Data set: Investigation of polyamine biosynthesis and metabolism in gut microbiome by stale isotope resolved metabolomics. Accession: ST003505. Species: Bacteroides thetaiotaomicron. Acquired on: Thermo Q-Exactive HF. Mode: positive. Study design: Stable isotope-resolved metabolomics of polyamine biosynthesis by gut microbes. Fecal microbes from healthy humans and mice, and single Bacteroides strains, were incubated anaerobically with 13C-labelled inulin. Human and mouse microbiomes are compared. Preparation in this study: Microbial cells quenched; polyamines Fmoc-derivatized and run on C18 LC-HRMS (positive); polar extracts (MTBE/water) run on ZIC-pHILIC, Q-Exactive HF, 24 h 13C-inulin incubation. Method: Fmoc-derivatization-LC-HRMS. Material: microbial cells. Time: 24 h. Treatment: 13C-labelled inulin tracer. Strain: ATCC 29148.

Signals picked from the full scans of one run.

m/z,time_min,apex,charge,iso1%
128.1184,13.86,1.3e6,-,-
155.1292,13.86,1.0e6,-,-
83.0610,13.87,6.1e6,-,-
85.0766,13.87,6.0e6,-,-
97.0765,13.87,3.4e6,-,-
81.0454,13.87,2.0e6,-,-
163.0979,13.87,1.7e6,-,-
101.0714,13.87,1.7e6,-,-
140.0819,13.87,1.5e6,-,-
99.0558,13.87,1.4e6,-,-
113.0713,13.87,1.2e6,-,-
99.0922,13.87,9.7e5,-,-
95.0609,13.87,7.9e5,-,-
376.3187,13.91,2.5e6,-,-
110.0204,13.93,2.0e6,-,-
122.0715,13.93,1.5e6,-,-
111.0920,13.95,2.3e6,-,-
81.0453,13.95,2.0e6,-,-
87.0922,13.95,1.8e6,-,-
99.0558,13.95,1.7e6,-,-
85.0402,13.95,1.4e6,-,-
128.1184,13.95,1.0e6,-,-
212.2010,13.97,7.8e5,1,21
111.0206,13.98,3.2e6,-,-
114.0917,13.98,1.5e6,1,10
354.3365,13.99,7.0e6,1,23
336.3261,13.99,5.7e6,1,22
582.4729,13.99,1.5e6,-,-
509.3452,13.99,9.8e5,1,29
403.1693,14.01,9.2e5,1,30
815.3789,14.01,7.3e5,1,26
110.0203,14.03,2.3e6,-,-
308.2948,14.05,7.1e6,1,22
111.0205,14.05,3.9e6,-,-
390.1569,14.05,3.3e6,-,-
112.0183,14.05,1.5e6,-,-
835.3545,14.05,1.2e6,1,45
178.0778,14.05,9.8e5,-,-
357.2998,14.06,8.4e5,1,25
83.0610,14.08,5.1e6,-,-
